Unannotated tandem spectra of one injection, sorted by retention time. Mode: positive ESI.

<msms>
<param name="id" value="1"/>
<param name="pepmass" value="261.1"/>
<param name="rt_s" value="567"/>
<mz>149.0 152.9 167.5 199.0 201.0 203.6 218.0 251.9 258.9 261.1</mz>
<rel>27 29 28 27 26 44 26 40 40 100</rel>
</msms>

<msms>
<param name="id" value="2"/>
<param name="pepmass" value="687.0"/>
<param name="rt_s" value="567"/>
<mz>307.9 327.9 422.2 533.2 622.8 642.2 657.8 672.4 684.4 687.0</mz>
<rel>27 44 41 27 36 30 44 32 30 100</rel>
</msms>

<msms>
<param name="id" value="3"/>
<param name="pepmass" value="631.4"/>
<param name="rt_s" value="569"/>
<mz>291.9 380.4 395.6 484.8 516.8 531.8 549.2 566.8 572.7 631.4</mz>
<rel>100 100 70 75 72 70 73 83 72 78</rel>
</msms>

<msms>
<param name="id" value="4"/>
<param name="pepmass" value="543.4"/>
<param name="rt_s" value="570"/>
<mz>133.7 260.9 261.7 407.2 415.8 479.8 501.9 526.5 541.3 543.4</mz>
<rel>20 27 16 18 16 25 17 26 19 100</rel>
</msms>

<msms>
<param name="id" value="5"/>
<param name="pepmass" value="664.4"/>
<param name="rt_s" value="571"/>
<mz>225.0 283.3 430.9 574.8 585.7 626.7 661.4 662.5 662.5 664.4</mz>
<rel>43 43 43 48 43 43 62 43 50 100</rel>
</msms>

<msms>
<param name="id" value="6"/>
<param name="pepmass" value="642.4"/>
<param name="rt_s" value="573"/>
<mz>370.9 438.3 522.8 556.8 610.5 611.4 625.4 638.5 639.4 642.4</mz>
<rel>27 25 29 28 24 22 21 20 27 100</rel>
</msms>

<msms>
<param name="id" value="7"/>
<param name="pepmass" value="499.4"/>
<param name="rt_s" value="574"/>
<mz>195.0 227.0 300.9 323.9 419.8 461.0 496.5 496.8 499.4 499.4</mz>
<rel>34 44 48 35 35 34 40 36 100 63</rel>
</msms>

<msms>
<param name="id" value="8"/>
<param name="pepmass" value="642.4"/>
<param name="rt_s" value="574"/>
<mz>216.9 449.8 462.8 549.8 554.8 558.8 598.8 639.4 639.9 642.4</mz>
<rel>22 32 34 23 24 38 23 41 57 100</rel>
</msms>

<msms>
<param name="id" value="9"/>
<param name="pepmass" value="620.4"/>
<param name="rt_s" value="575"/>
<mz>291.2 350.9 413.3 444.9 452.8 573.1 617.4 618.4 620.3 620.4</mz>
<rel>9 10 10 10 14 9 10 15 10 100</rel>
</msms>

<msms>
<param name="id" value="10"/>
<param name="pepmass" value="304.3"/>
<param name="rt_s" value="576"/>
<mz>165.6 204.0 206.0 241.3 243.7 273.1 283.0 289.6 302.2 304.3</mz>
<rel>18 11 17 14 14 13 16 17 15 100</rel>
</msms>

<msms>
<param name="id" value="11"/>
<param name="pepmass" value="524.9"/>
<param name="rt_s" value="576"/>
<mz>329.9 378.4 378.5 386.9 415.8 455.8 456.8 478.8 493.9 524.9</mz>
<rel>87 68 64 72 78 80 64 68 65 100</rel>
</msms>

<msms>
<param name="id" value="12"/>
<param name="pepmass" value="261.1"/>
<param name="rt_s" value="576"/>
<mz>111.0 118.1 181.0 208.6 212.4 218.9 236.9 244.1 249.1 261.1</mz>
<rel>24 29 20 9 22 19 20 29 32 100</rel>
</msms>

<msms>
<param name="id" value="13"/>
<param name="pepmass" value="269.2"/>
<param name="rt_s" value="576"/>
<mz>169.0 203.1 212.1 212.7 218.9 219.2 220.2 221.1 232.7 238.1</mz>
<rel>55 65 70 75 52 100 58 63 58 64</rel>
</msms>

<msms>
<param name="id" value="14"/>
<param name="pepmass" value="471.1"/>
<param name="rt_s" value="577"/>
<mz>172.1 286.0 321.6 356.8 389.1 412.9 423.2 471.1 471.2 471.3</mz>
<rel>9 11 11 9 10 10 9 100 17 24</rel>
</msms>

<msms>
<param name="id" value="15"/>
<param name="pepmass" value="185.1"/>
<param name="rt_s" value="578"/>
<mz>98.0 99.0 144.0 154.0 156.1 170.1 173.1 175.6 176.0 185.1</mz>
<rel>40 52 57 58 61 45 58 71 60 100</rel>
</msms>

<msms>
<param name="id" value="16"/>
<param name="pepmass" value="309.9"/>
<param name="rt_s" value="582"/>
<mz>218.9 222.9 255.4 257.6 260.9 272.9 276.6 278.2 291.9 307.2</mz>
<rel>80 98 80 76 69 75 100 78 80 82</rel>
</msms>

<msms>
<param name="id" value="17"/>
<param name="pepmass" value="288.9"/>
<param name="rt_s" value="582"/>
<mz>174.9 191.1 211.0 218.9 220.9 242.5 249.2 270.1 285.1 289.2</mz>
<rel>30 32 35 64 100 40 36 36 33 32</rel>
</msms>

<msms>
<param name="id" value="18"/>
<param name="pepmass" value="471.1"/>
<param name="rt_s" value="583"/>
<mz>137.0 172.1 218.0 265.6 374.8 433.9 444.3 469.3 471.1 471.3</mz>
<rel>28 77 28 27 22 27 22 22 100 30</rel>
</msms>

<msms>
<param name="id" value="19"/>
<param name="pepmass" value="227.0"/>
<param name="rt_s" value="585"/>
<mz>177.9 179.5 187.5 194.1 194.6 203.0 203.1 204.1 212.2 212.6</mz>
<rel>46 46 60 100 54 56 54 47 55 49</rel>
</msms>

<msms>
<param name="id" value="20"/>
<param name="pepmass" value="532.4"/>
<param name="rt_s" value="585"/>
<mz>259.9 340.8 462.4 476.8 488.9 497.8 528.8 529.4 532.3 532.4</mz>
<rel>51 57 48 50 53 53 55 67 100 58</rel>
</msms>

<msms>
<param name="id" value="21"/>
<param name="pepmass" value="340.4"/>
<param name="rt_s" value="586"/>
<mz>113.1 194.6 261.9 301.2 310.9 312.9 319.9 338.2 340.3 340.4</mz>
<rel>39 39 34 32 39 40 35 29 33 100</rel>
</msms>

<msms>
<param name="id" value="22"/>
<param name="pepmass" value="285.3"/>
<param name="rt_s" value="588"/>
<mz>122.1 127.7 139.1 140.1 203.9 233.9 252.9 269.9 283.2 285.3</mz>
<rel>53 69 51 52 55 73 71 68 59 100</rel>
</msms>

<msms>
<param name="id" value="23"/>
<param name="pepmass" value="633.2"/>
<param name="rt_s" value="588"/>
<mz>105.8 175.4 307.3 468.2 487.3 498.8 590.5 631.4 633.1 633.4</mz>
<rel>21 21 24 20 24 22 20 31 100 25</rel>
</msms>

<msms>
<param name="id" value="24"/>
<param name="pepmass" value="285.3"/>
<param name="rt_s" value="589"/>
<mz>143.5 153.0 167.1 176.9 229.2 242.6 247.2 255.9 265.3 285.3</mz>
<rel>41 34 37 35 35 35 37 41 44 100</rel>
</msms>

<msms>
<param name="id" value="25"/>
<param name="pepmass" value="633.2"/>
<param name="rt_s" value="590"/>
<mz>383.0 406.3 529.4 580.2 582.7 629.5 631.4 633.1 633.4 633.4</mz>
<rel>16 15 15 18 16 18 31 100 15 25</rel>
</msms>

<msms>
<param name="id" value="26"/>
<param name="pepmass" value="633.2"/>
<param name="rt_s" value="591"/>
<mz>166.6 240.9 296.9 361.3 376.5 589.8 593.5 631.4 633.2 633.4</mz>
<rel>40 33 43 30 30 36 35 46 100 54</rel>
</msms>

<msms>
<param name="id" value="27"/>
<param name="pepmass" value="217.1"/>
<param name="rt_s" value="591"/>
<mz>109.1 123.0 175.0 181.7 182.6 187.1 203.6 215.1 215.3 217.1</mz>
<rel>25 28 26 16 18 33 33 26 26 100</rel>
</msms>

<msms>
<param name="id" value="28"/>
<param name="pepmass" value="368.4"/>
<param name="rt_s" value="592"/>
<mz>158.4 257.9 301.9 322.4 323.2 329.2 331.8 334.2 341.2 368.4</mz>
<rel>38 38 50 49 41 41 55 41 38 100</rel>
</msms>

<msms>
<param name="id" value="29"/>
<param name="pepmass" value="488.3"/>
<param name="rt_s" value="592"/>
<mz>113.1 122.1 240.9 288.9 359.2 432.5 485.4 485.8 486.3 488.3</mz>
<rel>19 17 17 19 19 19 25 18 23 100</rel>
</msms>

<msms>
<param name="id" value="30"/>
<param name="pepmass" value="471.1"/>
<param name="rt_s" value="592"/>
<mz>128.1 403.9 407.8 426.2 429.2 429.4 441.1 469.3 471.1 471.3</mz>
<rel>44 44 46 46 47 53 55 72 100 49</rel>
</msms>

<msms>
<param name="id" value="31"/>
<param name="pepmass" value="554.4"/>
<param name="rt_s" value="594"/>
<mz>271.2 353.9 366.8 398.9 489.8 512.9 551.6 552.6 552.7 554.4</mz>
<rel>36 36 36 34 35 34 53 39 45 100</rel>
</msms>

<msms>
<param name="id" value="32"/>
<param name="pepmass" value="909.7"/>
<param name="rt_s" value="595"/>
<mz>353.3 377.2 453.2 642.1 646.8 662.8 679.6 809.2 832.7 909.6</mz>
<rel>27 24 23 26 27 22 22 23 26 100</rel>
</msms>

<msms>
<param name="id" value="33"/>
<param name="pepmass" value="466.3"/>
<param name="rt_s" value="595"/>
<mz>307.9 329.2 335.9 340.7 345.2 394.2 397.3 399.2 412.2 466.3</mz>
<rel>41 46 51 35 37 33 42 41 38 100</rel>
</msms>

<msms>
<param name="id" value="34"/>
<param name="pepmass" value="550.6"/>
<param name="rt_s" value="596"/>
<mz>277.1 350.9 359.2 417.8 440.8 509.7 528.0 533.0 538.3 550.6</mz>
<rel>36 39 38 43 48 51 44 43 43 100</rel>
</msms>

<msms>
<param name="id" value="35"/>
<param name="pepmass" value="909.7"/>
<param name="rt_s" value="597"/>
<mz>523.4 534.8 729.7 752.7 797.7 806.7 813.6 831.5 891.6 909.6</mz>
<rel>29 22 23 30 21 24 24 29 23 100</rel>
</msms>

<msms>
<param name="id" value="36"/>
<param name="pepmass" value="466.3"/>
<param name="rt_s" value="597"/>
<mz>365.2 383.2 399.0 411.7 433.1 448.3 463.3 464.3 466.3 466.4</mz>
<rel>21 26 20 25 29 21 21 22 100 21</rel>
</msms>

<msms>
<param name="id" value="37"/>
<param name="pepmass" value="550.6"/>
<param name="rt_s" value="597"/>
<mz>251.2 306.9 397.4 405.9 466.2 511.4 530.8 548.4 548.9 550.6</mz>
<rel>43 51 52 43 44 43 40 47 46 100</rel>
</msms>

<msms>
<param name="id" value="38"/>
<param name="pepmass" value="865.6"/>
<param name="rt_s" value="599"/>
<mz>458.8 496.8 560.8 568.8 734.8 782.7 808.2 810.7 827.7 865.6</mz>
<rel>26 22 17 24 21 25 23 18 26 100</rel>
</msms>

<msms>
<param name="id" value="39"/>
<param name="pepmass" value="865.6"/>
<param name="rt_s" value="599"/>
<mz>481.2 639.7 685.7 764.4 770.7 776.3 782.2 824.2 849.0 865.6</mz>
<rel>11 10 10 10 10 11 10 10 10 100</rel>
</msms>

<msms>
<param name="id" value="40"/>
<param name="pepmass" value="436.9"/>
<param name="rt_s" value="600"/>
<mz>194.1 211.1 252.9 272.9 320.9 340.9 416.6 432.6 437.2 437.2</mz>
<rel>57 59 46 59 46 49 57 51 51 100</rel>
</msms>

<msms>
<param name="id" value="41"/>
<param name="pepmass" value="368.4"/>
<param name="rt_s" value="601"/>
<mz>105.6 212.9 231.9 244.3 261.6 277.2 324.3 337.9 359.2 368.4</mz>
<rel>35 55 45 35 36 63 41 38 49 100</rel>
</msms>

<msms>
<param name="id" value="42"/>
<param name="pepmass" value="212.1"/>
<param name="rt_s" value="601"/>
<mz>125.0 129.0 131.1 164.9 176.0 183.1 184.0 198.1 210.1 212.1</mz>
<rel>40 43 57 46 57 100 51 42 44 59</rel>
</msms>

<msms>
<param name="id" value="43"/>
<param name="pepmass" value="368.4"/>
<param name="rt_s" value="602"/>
<mz>162.9 206.9 309.3 323.2 324.2 325.3 329.2 329.9 341.2 368.4</mz>
<rel>18 20 20 18 23 20 23 24 32 100</rel>
</msms>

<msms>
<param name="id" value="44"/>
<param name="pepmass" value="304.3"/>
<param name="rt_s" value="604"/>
<mz>113.4 153.1 212.2 220.9 247.1 258.7 259.2 293.2 301.7 304.3</mz>
<rel>17 21 18 19 12 19 21 18 25 100</rel>
</msms>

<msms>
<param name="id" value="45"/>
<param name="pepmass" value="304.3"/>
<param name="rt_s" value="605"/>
<mz>143.2 153.2 184.9 205.1 207.1 212.2 270.1 286.2 302.2 304.3</mz>
<rel>14 19 17 16 15 26 23 12 13 100</rel>
</msms>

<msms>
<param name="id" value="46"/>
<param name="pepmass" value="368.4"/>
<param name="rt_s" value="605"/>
<mz>133.1 210.3 222.9 244.3 261.9 316.9 322.8 322.9 335.9 368.4</mz>
<rel>45 27 41 43 30 35 28 28 34 100</rel>
</msms>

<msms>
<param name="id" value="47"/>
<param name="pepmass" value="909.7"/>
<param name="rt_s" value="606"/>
<mz>371.2 417.9 682.2 685.7 691.1 719.6 853.1 854.4 909.7 909.7</mz>
<rel>44 65 57 47 47 51 45 45 100 45</rel>
</msms>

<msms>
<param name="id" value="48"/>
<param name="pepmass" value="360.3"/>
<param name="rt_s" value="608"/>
<mz>227.0 264.9 267.3 289.9 295.9 298.4 317.2 358.2 360.3 360.4</mz>
<rel>100 68 52 62 59 48 55 58 97 69</rel>
</msms>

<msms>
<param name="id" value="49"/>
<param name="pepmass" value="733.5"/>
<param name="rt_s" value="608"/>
<mz>256.4 353.9 518.3 600.8 664.8 674.7 727.2 731.0 731.3 733.5</mz>
<rel>29 29 33 33 31 34 31 33 33 100</rel>
</msms>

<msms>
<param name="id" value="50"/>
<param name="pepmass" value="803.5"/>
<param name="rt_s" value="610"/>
<mz>192.2 301.1 400.8 413.3 414.3 509.8 640.8 716.5 733.6 757.8</mz>
<rel>11 14 11 100 44 11 12 12 11 12</rel>
</msms>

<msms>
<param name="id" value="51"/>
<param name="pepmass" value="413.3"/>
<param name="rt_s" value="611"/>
<mz>114.7 200.9 264.0 300.8 301.1 308.1 341.7 372.2 386.9 413.3</mz>
<rel>7 7 7 11 27 7 8 7 9 100</rel>
</msms>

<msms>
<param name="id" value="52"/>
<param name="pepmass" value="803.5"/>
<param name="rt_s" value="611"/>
<mz>300.0 413.3 414.3 490.8 543.4 584.7 661.7 734.5 756.8 784.5</mz>
<rel>13 100 42 13 13 16 14 14 14 14</rel>
</msms>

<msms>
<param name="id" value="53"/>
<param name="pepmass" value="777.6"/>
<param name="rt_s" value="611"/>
<mz>301.7 371.2 414.3 528.8 529.1 684.7 685.7 688.8 751.7 777.6</mz>
<rel>32 30 31 30 29 32 38 30 38 100</rel>
</msms>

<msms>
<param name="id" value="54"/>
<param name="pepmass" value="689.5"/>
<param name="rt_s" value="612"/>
<mz>144.1 215.1 326.1 383.2 465.8 595.0 623.8 686.4 687.3 689.5</mz>
<rel>12 12 14 12 12 13 12 12 22 100</rel>
</msms>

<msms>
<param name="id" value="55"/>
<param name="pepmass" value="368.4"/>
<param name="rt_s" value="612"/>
<mz>224.0 240.8 301.2 304.9 324.3 329.2 333.0 343.9 353.2 368.4</mz>
<rel>26 23 28 26 43 22 34 32 25 100</rel>
</msms>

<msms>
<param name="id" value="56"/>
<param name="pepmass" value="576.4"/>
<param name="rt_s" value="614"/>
<mz>280.9 310.9 401.2 413.3 466.9 515.9 573.3 573.4 573.5 576.4</mz>
<rel>38 41 38 39 39 38 42 91 38 100</rel>
</msms>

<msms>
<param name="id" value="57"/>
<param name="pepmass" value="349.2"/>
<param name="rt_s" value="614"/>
<mz>122.1 272.9 274.9 281.0 302.9 303.9 309.2 336.9 341.9 349.2</mz>
<rel>41 45 53 34 43 57 44 45 36 100</rel>
</msms>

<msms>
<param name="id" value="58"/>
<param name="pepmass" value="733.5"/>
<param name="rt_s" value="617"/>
<mz>227.0 301.1 384.7 480.0 556.9 638.3 644.8 668.7 675.5 733.5</mz>
<rel>48 46 48 67 47 43 41 55 40 100</rel>
</msms>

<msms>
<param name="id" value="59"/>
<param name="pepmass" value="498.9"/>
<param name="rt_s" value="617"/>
<mz>108.1 216.9 227.0 368.8 414.8 420.8 431.9 455.8 478.8 495.8</mz>
<rel>69 67 100 69 78 90 88 78 70 67</rel>
</msms>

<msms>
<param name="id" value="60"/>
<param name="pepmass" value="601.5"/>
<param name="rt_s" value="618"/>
<mz>421.9 441.0 539.8 556.8 598.4 598.9 598.9 599.4 599.4 601.5</mz>
<rel>11 15 13 12 12 12 15 12 15 100</rel>
</msms>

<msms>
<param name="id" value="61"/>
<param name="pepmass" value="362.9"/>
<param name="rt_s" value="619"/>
<mz>133.3 159.0 218.2 227.0 253.1 321.2 360.3 361.4 363.2 363.3</mz>
<rel>31 28 25 100 29 26 27 26 28 26</rel>
</msms>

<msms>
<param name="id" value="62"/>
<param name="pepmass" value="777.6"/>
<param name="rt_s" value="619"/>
<mz>121.0 189.6 505.7 551.8 612.7 673.3 683.8 731.0 774.0 777.6</mz>
<rel>28 31 32 28 30 43 27 29 35 100</rel>
</msms>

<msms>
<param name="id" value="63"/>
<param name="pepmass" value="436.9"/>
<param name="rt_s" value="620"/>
<mz>169.0 184.0 240.9 293.2 313.3 347.9 369.9 370.9 371.2 437.2</mz>
<rel>92 38 39 33 36 36 37 52 100 62</rel>
</msms>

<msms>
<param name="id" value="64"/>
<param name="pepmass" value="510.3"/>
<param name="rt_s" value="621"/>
<mz>135.4 240.9 255.0 342.8 413.3 414.3 447.8 464.8 510.3 510.5</mz>
<rel>45 41 42 42 83 42 47 43 100 54</rel>
</msms>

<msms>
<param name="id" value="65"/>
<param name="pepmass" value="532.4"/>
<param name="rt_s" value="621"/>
<mz>193.1 390.3 466.2 466.2 490.8 529.3 529.4 532.4 532.4 532.5</mz>
<rel>30 29 30 32 35 41 51 100 36 33</rel>
</msms>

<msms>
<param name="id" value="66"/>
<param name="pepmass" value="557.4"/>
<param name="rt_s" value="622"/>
<mz>133.1 280.9 345.5 349.9 444.9 453.2 554.4 555.4 557.2 557.4</mz>
<rel>9 10 7 8 11 7 8 12 7 100</rel>
</msms>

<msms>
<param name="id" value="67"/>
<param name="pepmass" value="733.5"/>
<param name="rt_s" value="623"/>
<mz>330.2 370.9 452.8 505.9 529.8 638.7 642.7 648.7 681.0 733.6</mz>
<rel>46 49 48 40 50 39 43 39 45 100</rel>
</msms>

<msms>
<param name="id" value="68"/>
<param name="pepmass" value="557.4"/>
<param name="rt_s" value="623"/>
<mz>224.9 240.9 352.9 374.8 400.8 466.8 554.9 555.3 555.8 557.4</mz>
<rel>10 10 10 11 11 9 16 14 10 100</rel>
</msms>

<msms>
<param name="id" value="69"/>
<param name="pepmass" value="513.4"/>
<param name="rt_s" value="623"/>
<mz>181.3 226.9 403.8 450.8 452.1 468.7 510.3 510.8 511.3 513.4</mz>
<rel>15 34 15 16 18 15 17 16 19 100</rel>
</msms>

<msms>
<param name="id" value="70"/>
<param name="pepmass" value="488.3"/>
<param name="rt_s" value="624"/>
<mz>174.7 227.0 324.9 376.9 398.9 406.2 422.9 444.9 485.3 488.3</mz>
<rel>52 48 53 82 56 54 51 51 100 58</rel>
</msms>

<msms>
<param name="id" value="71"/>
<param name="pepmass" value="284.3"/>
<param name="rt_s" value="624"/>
<mz>134.1 157.0 192.1 199.6 222.9 239.1 240.9 269.9 282.2 284.3</mz>
<rel>36 39 36 36 56 41 100 52 40 64</rel>
</msms>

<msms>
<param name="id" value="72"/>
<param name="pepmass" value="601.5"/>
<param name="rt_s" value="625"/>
<mz>177.0 240.9 275.1 300.9 324.2 491.8 538.0 568.3 598.9 601.5</mz>
<rel>50 46 50 56 45 53 56 49 95 100</rel>
</msms>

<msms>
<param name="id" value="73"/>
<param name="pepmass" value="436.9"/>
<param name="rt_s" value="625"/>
<mz>184.9 231.1 280.9 304.8 371.2 388.9 392.9 395.4 420.8 437.2</mz>
<rel>26 29 27 27 69 28 31 28 28 100</rel>
</msms>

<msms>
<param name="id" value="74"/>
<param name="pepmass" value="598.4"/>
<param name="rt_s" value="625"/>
<mz>271.2 290.4 357.8 370.3 393.3 446.8 463.9 541.8 598.4 598.4</mz>
<rel>55 51 72 52 52 58 52 56 100 54</rel>
</msms>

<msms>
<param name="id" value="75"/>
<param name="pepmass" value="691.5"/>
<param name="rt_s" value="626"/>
<mz>347.2 440.8 542.8 557.8 599.7 624.8 644.8 689.5 691.5 691.5</mz>
<rel>43 46 50 58 44 51 51 100 93 74</rel>
</msms>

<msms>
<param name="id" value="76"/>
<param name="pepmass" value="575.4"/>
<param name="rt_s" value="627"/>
<mz>224.9 269.0 305.9 371.2 460.8 461.8 495.8 573.4 575.4 575.4</mz>
<rel>47 47 49 53 47 53 47 100 68 51</rel>
</msms>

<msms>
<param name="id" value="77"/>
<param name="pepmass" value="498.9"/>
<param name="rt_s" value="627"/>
<mz>184.9 227.0 240.9 295.0 322.9 362.9 399.2 452.8 466.3 496.3</mz>
<rel>56 94 38 37 65 100 38 35 42 53</rel>
</msms>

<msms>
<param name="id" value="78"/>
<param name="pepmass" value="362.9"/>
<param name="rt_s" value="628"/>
<mz>159.0 202.9 227.0 227.0 234.9 253.9 300.9 336.1 339.9 361.3</mz>
<rel>27 11 100 13 9 9 17 9 8 12</rel>
</msms>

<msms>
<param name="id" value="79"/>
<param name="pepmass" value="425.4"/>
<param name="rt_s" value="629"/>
<mz>200.9 216.1 218.9 240.9 360.8 361.9 423.2 423.8 425.3 425.4</mz>
<rel>28 25 28 41 69 27 28 26 34 100</rel>
</msms>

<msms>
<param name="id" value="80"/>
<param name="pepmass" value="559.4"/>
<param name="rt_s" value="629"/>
<mz>262.1 301.2 330.9 352.9 458.8 460.3 555.9 557.4 557.8 559.4</mz>
<rel>38 34 34 45 35 38 44 100 36 52</rel>
</msms>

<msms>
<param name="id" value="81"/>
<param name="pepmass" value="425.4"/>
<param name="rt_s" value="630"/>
<mz>222.9 240.9 245.9 288.9 308.9 360.8 386.5 394.7 425.3 425.4</mz>
<rel>22 17 15 21 25 28 26 15 17 100</rel>
</msms>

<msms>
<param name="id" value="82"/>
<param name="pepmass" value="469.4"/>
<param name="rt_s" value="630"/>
<mz>108.0 222.9 262.0 264.1 266.0 314.7 329.2 467.3 469.3 469.4</mz>
<rel>25 20 20 20 43 20 19 23 32 100</rel>
</msms>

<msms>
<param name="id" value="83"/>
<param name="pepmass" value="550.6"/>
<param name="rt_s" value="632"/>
<mz>270.3 282.2 348.9 381.2 413.9 438.8 486.9 550.4 550.6 550.7</mz>
<rel>26 27 24 21 20 20 21 23 100 41</rel>
</msms>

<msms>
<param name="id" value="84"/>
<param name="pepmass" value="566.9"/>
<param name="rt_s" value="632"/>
<mz>221.2 227.0 294.9 310.9 431.0 438.8 458.8 458.9 482.8 533.8</mz>
<rel>46 72 100 43 47 49 45 52 43 47</rel>
</msms>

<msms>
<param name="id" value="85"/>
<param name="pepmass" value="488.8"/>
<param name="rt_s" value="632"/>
<mz>124.4 159.0 308.9 313.9 332.2 359.2 420.9 444.9 486.3 488.8</mz>
<rel>54 63 51 89 61 55 56 100 64 85</rel>
</msms>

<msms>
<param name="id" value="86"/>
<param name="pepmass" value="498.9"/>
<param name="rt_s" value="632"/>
<mz>159.0 227.0 229.4 267.2 300.9 314.8 322.9 362.9 434.7 436.9</mz>
<rel>31 70 33 30 34 30 100 31 31 43</rel>
</msms>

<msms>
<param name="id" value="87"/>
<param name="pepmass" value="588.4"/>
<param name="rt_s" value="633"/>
<mz>220.9 303.2 320.9 336.9 350.8 362.9 454.8 544.3 546.8 588.4</mz>
<rel>80 91 80 83 85 100 98 80 87 98</rel>
</msms>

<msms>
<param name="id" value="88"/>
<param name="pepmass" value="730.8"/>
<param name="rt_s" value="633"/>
<mz>159.0 515.9 524.1 529.9 617.7 664.8 669.1 679.5 686.8 688.7</mz>
<rel>100 76 74 81 80 72 83 72 76 72</rel>
</msms>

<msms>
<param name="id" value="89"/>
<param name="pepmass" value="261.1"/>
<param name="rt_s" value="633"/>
<mz>101.0 130.0 136.0 149.0 194.9 199.6 220.9 238.9 259.1 261.1</mz>
<rel>8 12 12 10 15 19 17 10 13 100</rel>
</msms>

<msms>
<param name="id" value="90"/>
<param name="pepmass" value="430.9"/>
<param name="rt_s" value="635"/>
<mz>181.8 227.0 228.0 300.9 363.9 368.9 386.9 415.9 429.3 431.3</mz>
<rel>26 100 28 25 28 25 27 28 53 26</rel>
</msms>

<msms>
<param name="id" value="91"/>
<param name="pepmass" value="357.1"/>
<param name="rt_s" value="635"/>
<mz>206.2 240.9 320.9 331.9 332.9 338.9 341.9 356.9 357.2 357.3</mz>
<rel>46 100 48 29 30 83 34 33 31 32</rel>
</msms>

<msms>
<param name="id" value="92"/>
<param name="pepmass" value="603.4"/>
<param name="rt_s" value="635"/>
<mz>329.2 400.8 405.8 491.4 599.4 600.4 601.5 601.7 603.4 603.5</mz>
<rel>40 32 33 40 35 37 73 35 100 36</rel>
</msms>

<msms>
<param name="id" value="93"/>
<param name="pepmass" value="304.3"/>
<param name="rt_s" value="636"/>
<mz>145.9 194.9 212.2 218.9 238.9 257.9 261.2 275.2 284.9 304.3</mz>
<rel>15 12 11 9 11 11 12 16 12 100</rel>
</msms>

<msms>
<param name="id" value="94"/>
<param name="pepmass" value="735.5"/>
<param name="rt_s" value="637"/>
<mz>224.9 308.0 325.2 380.5 568.3 624.3 654.8 730.5 733.5 735.5</mz>
<rel>37 35 35 43 38 35 39 41 49 100</rel>
</msms>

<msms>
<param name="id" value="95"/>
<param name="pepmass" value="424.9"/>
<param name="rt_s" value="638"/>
<mz>185.0 240.9 241.9 308.9 342.8 352.9 361.8 365.3 376.9 377.9</mz>
<rel>55 56 58 100 87 56 53 66 80 60</rel>
</msms>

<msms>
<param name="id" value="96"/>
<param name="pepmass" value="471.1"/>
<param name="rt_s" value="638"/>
<mz>116.1 124.2 130.0 296.4 356.8 378.9 469.4 469.4 471.1 471.3</mz>
<rel>39 43 37 36 36 37 43 36 52 100</rel>
</msms>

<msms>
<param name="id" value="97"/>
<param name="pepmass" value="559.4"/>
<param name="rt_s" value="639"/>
<mz>220.9 288.9 354.9 376.2 450.9 493.9 521.2 557.5 559.4 559.4</mz>
<rel>35 51 36 35 37 34 36 100 85 39</rel>
</msms>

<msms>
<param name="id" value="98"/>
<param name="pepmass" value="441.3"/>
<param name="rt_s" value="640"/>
<mz>266.0 278.9 288.9 306.9 308.9 338.9 355.8 441.3 441.3 441.3</mz>
<rel>47 41 48 49 42 47 40 100 50 45</rel>
</msms>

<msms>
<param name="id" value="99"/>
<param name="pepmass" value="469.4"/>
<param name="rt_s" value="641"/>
<mz>176.0 226.9 268.0 367.1 401.1 466.3 466.8 467.3 469.3 469.4</mz>
<rel>59 52 39 36 36 50 44 64 50 100</rel>
</msms>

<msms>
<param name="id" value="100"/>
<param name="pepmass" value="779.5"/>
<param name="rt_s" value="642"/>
<mz>342.1 432.8 441.3 610.7 657.8 669.7 685.7 720.9 777.6 779.5</mz>
<rel>46 47 46 45 45 42 40 46 85 100</rel>
</msms>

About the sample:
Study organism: Montastraea annularis
MS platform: maXis
Method: maXis
Project: M annularis microbial community isolates
Repository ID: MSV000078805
